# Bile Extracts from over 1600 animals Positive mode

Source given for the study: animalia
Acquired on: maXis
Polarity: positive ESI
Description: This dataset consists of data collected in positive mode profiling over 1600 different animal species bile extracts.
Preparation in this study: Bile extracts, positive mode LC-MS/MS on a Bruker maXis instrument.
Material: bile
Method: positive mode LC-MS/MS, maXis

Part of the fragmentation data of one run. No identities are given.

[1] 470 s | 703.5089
Strong (> 30 %) | 184.074 363.251
Medium (5–30 %) | 185.077 226.928 226.959 251.128 363.201 364.250 365.266 385.229

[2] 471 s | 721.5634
Strong (> 30 %) | 184.074 363.250
Medium (5–30 %) | 158.970 251.129 363.171 364.253 365.254 385.229 386.245 719.519

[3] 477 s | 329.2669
Strong (> 30 %) | 184.076 264.269
Medium (5–30 %) | 96.085 125.001 184.032 185.078 228.232 264.210 265.278
Weak (≤ 5 %) | 250.256

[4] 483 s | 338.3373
Strong (> 30 %) | 184.075 264.269
Medium (5–30 %) | 125.004 185.079 256.268 265.271
Weak (≤ 5 %) | 109.105 124.984 236.242 338.338

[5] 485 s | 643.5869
Strong (> 30 %) | 171.014 391.302
Medium (5–30 %) | 137.010 155.008 155.024 172.017 172.991 391.258 392.299 643.583

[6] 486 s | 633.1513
Strong (> 30 %) | 633.149
Weak (≤ 5 %) | 225.045 226.944 285.008 301.062 355.072 356.071 357.076 361.028 631.464

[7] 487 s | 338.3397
Strong (> 30 %) | 184.074 264.268
Medium (5–30 %) | 96.088 123.116 124.993 184.029 185.078 236.234 237.234 265.274

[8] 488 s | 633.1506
Strong (> 30 %) | 633.151
Weak (≤ 5 %) | 158.970 167.070 223.061 225.058 287.011 301.059 355.066 357.064 373.094

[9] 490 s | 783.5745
Strong (> 30 %) | 393.296 413.264
Medium (5–30 %) | 184.077 301.141 394.298 414.268
Weak (≤ 5 %) | 189.016 281.169 395.301 415.273

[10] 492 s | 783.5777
Strong (> 30 %) | 184.073 393.295 413.264
Medium (5–30 %) | 185.071 301.145 391.317 394.299 414.265 415.275
Weak (≤ 5 %) | 413.165

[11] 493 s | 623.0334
Strong (> 30 %) | 393.966 475.991 477.990 540.006 558.009 623.031
Medium (5–30 %) | 413.982 415.973 455.990 457.983

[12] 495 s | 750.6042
Strong (> 30 %) | 413.263
Medium (5–30 %) | 301.142 414.269
Weak (≤ 5 %) | 171.006 189.020 302.138 360.325 415.271

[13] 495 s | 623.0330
Strong (> 30 %) | 477.989 540.007 558.016 623.032
Medium (5–30 %) | 351.964 393.972 413.978 455.984 475.996 541.016

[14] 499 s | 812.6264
Strong (> 30 %) | 184.075 252.232
Medium (5–30 %) | 222.217 234.225 235.222 253.235 413.251 428.264 600.566 618.577

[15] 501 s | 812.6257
Strong (> 30 %) | 184.074 252.232
Medium (5–30 %) | 185.078 200.947 222.223 234.215 235.215 305.968 428.264 618.575

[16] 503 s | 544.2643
Strong (> 30 %) | 544.265
Medium (5–30 %) | 135.007 147.111 176.105 182.896 183.143 252.873 355.326 487.283
Weak (≤ 5 %) | 215.101

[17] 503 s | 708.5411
Strong (> 30 %) | 528.472 652.450 708.534
Medium (5–30 %) | 146.987 184.076 200.957 528.399 529.466 652.391 653.492

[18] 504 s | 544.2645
Strong (> 30 %) | 124.088 175.148 184.068 184.878 200.958 216.923 226.947 270.948 542.467

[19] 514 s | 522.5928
Strong (> 30 %) | 522.596
Medium (5–30 %) | 148.004 252.879 268.289 270.317 296.327 486.264
Weak (≤ 5 %) | 184.077 271.322 298.349

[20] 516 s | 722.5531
Strong (> 30 %) | 722.556
Medium (5–30 %) | 184.074 226.949
Weak (≤ 5 %) | 158.960 185.066 301.148 416.992 442.287 540.454 542.435

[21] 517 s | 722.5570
Strong (> 30 %) | 722.555
Medium (5–30 %) | 184.072
Weak (≤ 5 %) | 200.947 203.056 216.910 226.954 244.971 302.144 441.291 664.447

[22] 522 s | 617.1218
Strong (> 30 %) | 617.124
Medium (5–30 %) | 216.916 236.240 310.929 413.973 560.262 614.520
Weak (≤ 5 %) | 199.023 226.945 309.326

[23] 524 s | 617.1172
Strong (> 30 %) | 617.118
Medium (5–30 %) | 560.263
Weak (≤ 5 %) | 104.112 225.042 236.202 236.232 254.252 299.066 300.062 615.560

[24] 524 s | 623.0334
Strong (> 30 %) | 475.994 477.990 540.006 558.015 623.033
Medium (5–30 %) | 393.969 413.972 415.975 455.991 620.122

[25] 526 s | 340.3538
Strong (> 30 %) | 340.355
Medium (5–30 %) | 102.096 116.107 184.072
Weak (≤ 5 %) | 105.064 139.117 184.031 226.259 321.317

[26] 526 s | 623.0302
Strong (> 30 %) | 393.965 475.996 477.985 540.005 623.028
Medium (5–30 %) | 236.240 413.975 415.962 455.988 558.017

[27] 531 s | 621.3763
Strong (> 30 %) | 313.179 553.387
Medium (5–30 %) | 263.200 314.183 315.170 393.964 477.989 540.007 554.386 558.017

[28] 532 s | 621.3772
Strong (> 30 %) | 313.177 540.001 553.385
Medium (5–30 %) | 263.199 314.180 393.972 475.987 477.989 554.381 558.012

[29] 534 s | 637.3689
Strong (> 30 %) | 226.951 569.379 570.377
Medium (5–30 %) | 158.968 184.074 283.268 571.335 571.387 635.432 635.485

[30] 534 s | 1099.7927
Strong (> 30 %) | 313.179 553.384 554.388
Medium (5–30 %) | 226.951 263.201 314.182 362.924 555.394 569.381
Weak (≤ 5 %) | 216.928

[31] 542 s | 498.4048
Strong (> 30 %) | 498.403
Medium (5–30 %) | 158.965 191.106 226.953 470.410
Weak (≤ 5 %) | 188.122 459.360 464.279 470.360 471.411

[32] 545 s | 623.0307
Strong (> 30 %) | 226.953 393.964 477.996 540.005 558.013 623.034
Medium (5–30 %) | 216.916 313.178 413.959 455.990

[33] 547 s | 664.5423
Strong (> 30 %) | 278.185 296.192
Medium (5–30 %) | 158.968 226.952 250.192 279.189 297.201 369.348 661.519 664.537

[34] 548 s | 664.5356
Strong (> 30 %) | 278.186 296.194
Medium (5–30 %) | 147.119 161.140 279.188 297.201 369.352 661.510 662.503 662.544

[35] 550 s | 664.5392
Strong (> 30 %) | 278.185 296.196
Medium (5–30 %) | 149.139 178.906 232.914 250.195 279.186 297.198 495.268 661.480

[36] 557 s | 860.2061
Strong (> 30 %) | 856.209 857.207 858.207
Medium (5–30 %) | 860.202
Weak (≤ 5 %) | 226.948 855.184 856.017 856.900 857.005

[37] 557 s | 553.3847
Strong (> 30 %) | 313.178 550.621 551.629
Medium (5–30 %) | 158.958 216.925 298.332 298.360 314.199 551.361 551.513

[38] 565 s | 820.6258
Strong (> 30 %) | 820.623
Medium (5–30 %) | 135.015 216.922 226.957 818.551 818.625
Weak (≤ 5 %) | 239.090 300.187 314.181 561.411

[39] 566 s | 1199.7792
Strong (> 30 %) | 1199.771
Weak (≤ 5 %) | 420.879 1197.663 1197.771

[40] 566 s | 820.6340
Strong (> 30 %) | 820.630
Medium (5–30 %) | 226.953 818.580
Weak (≤ 5 %) | 158.962 216.926 277.107 356.076 414.319 633.485 818.499

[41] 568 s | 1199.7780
Strong (> 30 %) | 1199.776
Medium (5–30 %) | 226.957 1197.772
Weak (≤ 5 %) | 216.917 564.171 764.275 794.602

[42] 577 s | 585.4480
Strong (> 30 %) | 585.443
Medium (5–30 %) | 216.920 243.942 511.371 529.377
Weak (≤ 5 %) | 226.952 453.301 529.334 583.436 583.588

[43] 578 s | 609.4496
Strong (> 30 %) | 200.952 341.208 609.456
Medium (5–30 %) | 226.952 270.976 291.232 342.209 343.193 343.224 544.263

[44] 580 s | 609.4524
Strong (> 30 %) | 200.953 341.212
Medium (5–30 %) | 201.958 270.983 336.932 340.190 342.217 542.265 544.248 544.283

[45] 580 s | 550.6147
Strong (> 30 %) | 208.889 211.006 218.925 226.925 258.916 371.215 547.373

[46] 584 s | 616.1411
Strong (> 30 %) | 616.138
Medium (5–30 %) | 169.052 239.098 240.090 241.092 300.065 301.062 357.062 358.077 420.995

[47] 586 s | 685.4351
Strong (> 30 %) | 685.434

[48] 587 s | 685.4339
Strong (> 30 %) | 685.433

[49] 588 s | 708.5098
Strong (> 30 %) | 495.261 551.326 552.330 607.388 663.456
Medium (5–30 %) | 200.957 439.203 496.270 608.396 664.460

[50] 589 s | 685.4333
Strong (> 30 %) | 685.434

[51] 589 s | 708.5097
Strong (> 30 %) | 495.267 551.328 552.327 607.393
Medium (5–30 %) | 200.957 439.200 496.267 608.390 663.456 664.439

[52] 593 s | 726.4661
Strong (> 30 %) | 685.433 686.438
Medium (5–30 %) | 687.439
Weak (≤ 5 %) | 216.921 226.946 589.463 590.487 688.440 703.443 726.467

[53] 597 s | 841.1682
Strong (> 30 %) | 226.953 839.182 841.167
Medium (5–30 %) | 158.965 227.959 294.942 336.924 362.923 430.910
Weak (≤ 5 %) | 200.955

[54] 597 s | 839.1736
Strong (> 30 %) | 226.952 839.171
Medium (5–30 %) | 158.966 270.975 294.939 299.066 355.066 357.069 362.917 430.912

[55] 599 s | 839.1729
Strong (> 30 %) | 226.951 839.177
Medium (5–30 %) | 158.958 294.939 355.074 362.922 430.911
Weak (≤ 5 %) | 200.953 299.061 355.052

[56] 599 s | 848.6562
Strong (> 30 %) | 848.655
Medium (5–30 %) | 158.966 200.944 216.925 226.949 846.630
Weak (≤ 5 %) | 134.993 218.922 298.027 478.954

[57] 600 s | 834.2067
Strong (> 30 %) | 223.068 226.947 299.061 355.067 371.103
Medium (5–30 %) | 158.965 167.058 285.011 357.071 359.025

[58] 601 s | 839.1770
Strong (> 30 %) | 226.954 839.178
Medium (5–30 %) | 158.963 299.068 362.923 430.911
Weak (≤ 5 %) | 216.925 223.057 294.939 356.062

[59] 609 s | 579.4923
Strong (> 30 %) | 579.494
Medium (5–30 %) | 175.021 272.983 349.972 577.271
Weak (≤ 5 %) | 577.356

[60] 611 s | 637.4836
Strong (> 30 %) | 158.965 226.953 313.177
Medium (5–30 %) | 200.954 294.939 313.128 315.182 362.926 397.269 398.274
